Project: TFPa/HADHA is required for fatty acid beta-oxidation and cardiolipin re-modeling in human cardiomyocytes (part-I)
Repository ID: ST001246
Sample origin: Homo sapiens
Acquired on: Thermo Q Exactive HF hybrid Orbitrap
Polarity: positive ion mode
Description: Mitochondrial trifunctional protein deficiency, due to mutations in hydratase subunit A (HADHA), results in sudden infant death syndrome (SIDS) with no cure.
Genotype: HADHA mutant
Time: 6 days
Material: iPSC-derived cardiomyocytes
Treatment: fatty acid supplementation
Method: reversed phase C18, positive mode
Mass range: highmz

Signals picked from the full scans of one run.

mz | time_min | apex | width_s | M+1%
1560.9110 | 8.99 | 4.5e4 | 5 | -
1577.1128 | 8.99 | 4.4e4 | 3 | -
1645.4647 | 8.99 | 3.9e4 | 1 | -
1714.8079 | 8.99 | 3.7e4 | 2 | -
1561.3957 | 8.99 | 3.7e4 | 3 | -
1673.3511 | 8.99 | 3.5e4 | 5 | -
1640.3616 | 8.99 | 3.5e4 | 4 | -
1721.8172 | 8.99 | 3.5e4 | 5 | 96
1532.4564 | 9.00 | 1.4e5 | 4 | -
1621.4590 | 9.00 | 1.3e5 | 3 | 46
1525.9189 | 9.00 | 1.0e5 | 4 | 123
1617.8683 | 9.00 | 9.6e4 | 6 | -
1534.9100 | 9.00 | 8.6e4 | 5 | -
1605.8811 | 9.00 | 6.0e4 | 6 | 103
1621.8687 | 9.00 | 5.1e4 | 6 | -
1640.8848 | 9.00 | 3.7e4 | 4 | -
1677.3289 | 9.00 | 3.6e4 | 3 | -
1657.3518 | 9.00 | 3.5e4 | 3 | 99
1527.9320 | 9.01 | 6.8e4 | 4 | 98
1671.8738 | 9.01 | 3.9e4 | 2 | -
1620.4575 | 9.01 | 1.4e5 | 3 | -
1539.4277 | 9.01 | 6.8e4 | 4 | 76
1662.8664 | 9.01 | 6.3e4 | 7 | 72
1579.4071 | 9.01 | 5.6e4 | 2 | 74
1604.8841 | 9.01 | 4.9e4 | 4 | -
1536.4158 | 9.01 | 4.5e4 | 6 | 265
1502.9076 | 9.01 | 4.4e4 | 3 | -
1699.8301 | 9.01 | 3.9e4 | 2 | 106
1672.8420 | 9.01 | 3.5e4 | 5 | 119
1635.3522 | 9.01 | 3.4e4 | 5 | -
1599.9009 | 9.02 | 2.8e5 | 6 | 125
1530.9462 | 9.02 | 2.3e5 | 5 | 116
1522.9743 | 9.02 | 2.2e5 | 6 | -
1437.9801 | 9.02 | 2.2e5 | 4 | 90
1542.4452 | 9.02 | 2.0e5 | 4 | 60
1456.0106 | 9.02 | 1.9e5 | 4 | 49
1459.9628 | 9.02 | 1.8e5 | 5 | 108
1657.8571 | 9.02 | 1.5e5 | 8 | -
1600.4007 | 9.02 | 1.1e5 | 4 | 99
1594.8823 | 9.02 | 9.4e4 | 5 | 73
1717.8172 | 9.02 | 9.4e4 | 6 | 82
1571.4234 | 9.02 | 8.9e4 | 7 | 157
1537.9281 | 9.02 | 8.7e4 | 6 | -
1614.8832 | 9.02 | 8.5e4 | 7 | -
1617.3643 | 9.02 | 8.1e4 | 4 | -
1572.9267 | 9.02 | 7.7e4 | 4 | -
1629.8792 | 9.02 | 7.7e4 | 5 | 110
1692.8046 | 9.02 | 6.5e4 | 9 | -
1646.8529 | 9.02 | 6.5e4 | 6 | 89
1688.8366 | 9.02 | 5.8e4 | 3 | -
1499.4202 | 9.02 | 5.6e4 | 5 | -
1668.8795 | 9.02 | 5.5e4 | 5 | 53
1584.3837 | 9.02 | 5.5e4 | 4 | 98
1659.3601 | 9.02 | 5.4e4 | 4 | 315
1627.3724 | 9.02 | 5.2e4 | 3 | 68
1635.4669 | 9.02 | 5.1e4 | 3 | -
1773.7766 | 9.02 | 5.0e4 | 3 | -
1653.8329 | 9.02 | 5.0e4 | 4 | -
1645.3497 | 9.02 | 5.0e4 | 3 | -
1573.4220 | 9.02 | 4.9e4 | 4 | -
1622.8595 | 9.02 | 4.9e4 | 6 | -
1619.8749 | 9.02 | 4.8e4 | 6 | 79
1632.4668 | 9.02 | 4.7e4 | 3 | -
1655.8422 | 9.02 | 4.7e4 | 6 | -
1494.1934 | 9.02 | 4.6e4 | 2 | -
1374.9522 | 9.02 | 4.6e4 | 6 | -
1678.8333 | 9.02 | 4.2e4 | 3 | 73
1663.3377 | 9.02 | 4.2e4 | 2 | -
1748.7722 | 9.02 | 3.9e4 | 1 | -
1493.2360 | 9.02 | 3.9e4 | 2 | 88
1685.3276 | 9.02 | 3.7e4 | 2 | 84
1578.1112 | 9.02 | 3.5e4 | 1 | -
1628.9027 | 9.02 | 3.5e4 | 8 | -
1742.8318 | 9.02 | 3.4e4 | 10 | -
1540.9136 | 9.02 | 3.4e4 | 5 | -
1715.8134 | 9.02 | 6.6e4 | 7 | 102
1639.8931 | 9.02 | 5.8e4 | 3 | -
1568.4177 | 9.02 | 5.2e4 | 3 | -
1675.8289 | 9.02 | 5.1e4 | 4 | -
1683.8700 | 9.02 | 4.6e4 | 8 | 158
1642.3694 | 9.02 | 3.6e4 | 5 | 94
1624.8724 | 9.02 | 3.4e4 | 7 | 112
1568.8836 | 9.03 | 3.9e4 | 2 | -
1629.3785 | 9.04 | 5.9e4 | 7 | -
1660.3646 | 9.04 | 5.7e4 | 4 | -
1687.8480 | 9.04 | 4.8e4 | 3 | -
1674.3260 | 9.04 | 3.5e4 | 2 | -
1395.9313 | 9.05 | 6.0e4 | 7 | 81
1373.9497 | 9.05 | 5.9e4 | 6 | -
1390.9750 | 9.05 | 5.0e4 | 6 | 91
1294.3844 | 9.05 | 4.5e4 | 3 | 68
1743.8340 | 9.05 | 4.0e4 | 9 | 92
1774.7759 | 9.05 | 3.8e4 | 7 | 137
1685.8647 | 9.06 | 3.8e4 | 3 | -
1747.7661 | 9.06 | 3.4e4 | 2 | -
1292.3852 | 9.06 | 3.4e4 | 3 | -
1614.8962 | 9.07 | 4.3e4 | 5 | -
1293.3870 | 9.07 | 4.1e4 | 4 | -
1625.9114 | 9.08 | 4.1e4 | 1 | -
1467.9240 | 9.09 | 1.1e5 | 7 | -
1685.8857 | 9.09 | 5.1e4 | 4 | -
1544.4605 | 9.09 | 3.8e4 | 5 | -
1625.9250 | 9.10 | 4.8e4 | 2 | 160
1545.9813 | 9.10 | 1.7e5 | 6 | 82
1443.9246 | 9.10 | 1.5e5 | 4 | 99
1465.9131 | 9.10 | 1.4e5 | 7 | 85
1567.9650 | 9.10 | 1.0e5 | 5 | 103
1523.8713 | 9.10 | 3.7e4 | 5 | -
1555.4410 | 9.12 | 3.7e4 | 5 | -
1524.8748 | 9.13 | 5.0e4 | 6 | -
1520.0416 | 9.14 | 4.1e5 | 10 | -
1524.9961 | 9.14 | 3.9e5 | 9 | 45
1504.0180 | 9.14 | 2.1e5 | 10 | 36
1546.4100 | 9.14 | 9.2e4 | 5 | -
1478.9159 | 9.14 | 5.6e4 | 3 | 115
1685.8596 | 9.14 | 4.5e4 | 3 | 107
1621.3447 | 9.14 | 3.5e4 | 4 | -
1585.4170 | 9.14 | 3.4e4 | 5 | -
1734.7944 | 9.14 | 3.4e4 | 3 | -
1663.8412 | 9.14 | 3.4e4 | 4 | -
1456.9295 | 9.14 | 3.4e4 | 4 | -
1549.8837 | 9.15 | 2.5e5 | 4 | 102
1493.4404 | 9.15 | 2.1e5 | 10 | -
1457.4247 | 9.15 | 1.0e5 | 4 | 94
1607.8387 | 9.15 | 9.4e4 | 5 | 101
1468.4301 | 9.15 | 6.1e4 | 4 | 174
1562.3855 | 9.15 | 5.6e4 | 3 | -
1457.9364 | 9.15 | 5.1e4 | 2 | 189
1613.8702 | 9.15 | 5.1e4 | 4 | -
1647.8587 | 9.15 | 4.5e4 | 4 | -
1665.7973 | 9.15 | 4.5e4 | 3 | 134
1525.8779 | 9.15 | 4.2e4 | 7 | -
1625.9031 | 9.15 | 3.9e4 | 4 | -
1648.3507 | 9.15 | 3.8e4 | 5 | -
1671.8093 | 9.15 | 3.6e4 | 3 | -
1751.7723 | 9.15 | 3.5e4 | 4 | 86
1551.3848 | 9.16 | 8.2e4 | 3 | 283
1521.3953 | 9.16 | 7.8e4 | 4 | 112
1485.8983 | 9.16 | 7.3e4 | 3 | 117
1456.4192 | 9.16 | 6.4e4 | 4 | -
1533.3942 | 9.16 | 5.5e4 | 4 | -
1482.4437 | 9.17 | 1.9e5 | 5 | -
1492.4308 | 9.17 | 1.8e5 | 4 | -
1480.9296 | 9.17 | 1.7e5 | 5 | 125
1489.4205 | 9.17 | 6.4e4 | 4 | 84
1605.3706 | 9.17 | 6.3e4 | 7 | -
1621.8566 | 9.17 | 5.3e4 | 4 | 102
1567.9440 | 9.17 | 4.8e4 | 3 | -
1601.3908 | 9.17 | 4.2e4 | 3 | -
1652.8361 | 9.17 | 4.0e4 | 4 | -
1510.4007 | 9.17 | 3.9e4 | 2 | -
1649.8338 | 9.17 | 3.4e4 | 5 | -
1470.4419 | 9.17 | 1.8e5 | 5 | 58
1561.9120 | 9.17 | 5.5e4 | 5 | -
1550.3820 | 9.17 | 4.8e4 | 4 | -
1580.8623 | 9.17 | 4.6e4 | 1 | -
1622.3507 | 9.17 | 3.8e4 | 4 | 141
1533.9039 | 9.17 | 1.3e5 | 4 | 130
1694.8112 | 9.17 | 5.6e4 | 4 | -
1481.9369 | 9.18 | 2.4e5 | 4 | -
1571.8869 | 9.18 | 7.1e4 | 6 | -
1562.8867 | 9.18 | 7.0e4 | 5 | 117
1560.4160 | 9.18 | 5.5e4 | 5 | 234
1612.8589 | 9.18 | 5.4e4 | 4 | -
1542.3981 | 9.18 | 5.3e4 | 2 | 94
1478.4273 | 9.18 | 5.2e4 | 3 | -
1532.4473 | 9.18 | 5.0e4 | 3 | -
1644.8809 | 9.18 | 5.0e4 | 3 | -
1528.9001 | 9.18 | 4.8e4 | 5 | -
1662.8716 | 9.18 | 4.3e4 | 2 | 117
1630.8477 | 9.18 | 4.2e4 | 4 | -
1584.8809 | 9.18 | 4.2e4 | 4 | -
1587.9235 | 9.18 | 4.1e4 | 2 | -
1482.9496 | 9.18 | 4.1e5 | 5 | 126
1505.4350 | 9.18 | 4.1e5 | 3 | 111
1401.9720 | 9.18 | 2.6e5 | 8 | -
1418.9976 | 9.18 | 2.0e5 | 9 | 37
1517.4367 | 9.18 | 1.9e5 | 7 | -
1634.8562 | 9.18 | 1.7e5 | 5 | 81
1463.9218 | 9.18 | 1.2e5 | 7 | -
1559.9220 | 9.18 | 1.0e5 | 6 | 125
1589.9011 | 9.18 | 9.6e4 | 4 | 81
1606.3784 | 9.18 | 9.4e4 | 3 | -
1596.8842 | 9.18 | 9.3e4 | 3 | 67
1590.4021 | 9.18 | 8.9e4 | 2 | -
1531.9106 | 9.18 | 8.3e4 | 1 | -
1557.4061 | 9.18 | 7.9e4 | 3 | -
1527.4262 | 9.18 | 7.8e4 | 4 | 61
1500.4199 | 9.18 | 6.1e4 | 4 | -
1525.4233 | 9.18 | 5.9e4 | 3 | -
1592.3604 | 9.18 | 5.7e4 | 4 | 195
1581.3715 | 9.18 | 5.6e4 | 4 | 78
1620.8621 | 9.18 | 5.4e4 | 2 | -
1602.3775 | 9.18 | 5.1e4 | 5 | -
1677.8306 | 9.18 | 5.0e4 | 5 | -
1635.3518 | 9.18 | 4.2e4 | 3 | -
1538.9071 | 9.18 | 3.9e4 | 3 | 147
1553.8978 | 9.19 | 1.0e5 | 5 | -
1488.4257 | 9.19 | 5.5e4 | 2 | -
1618.3764 | 9.19 | 5.2e4 | 4 | 179
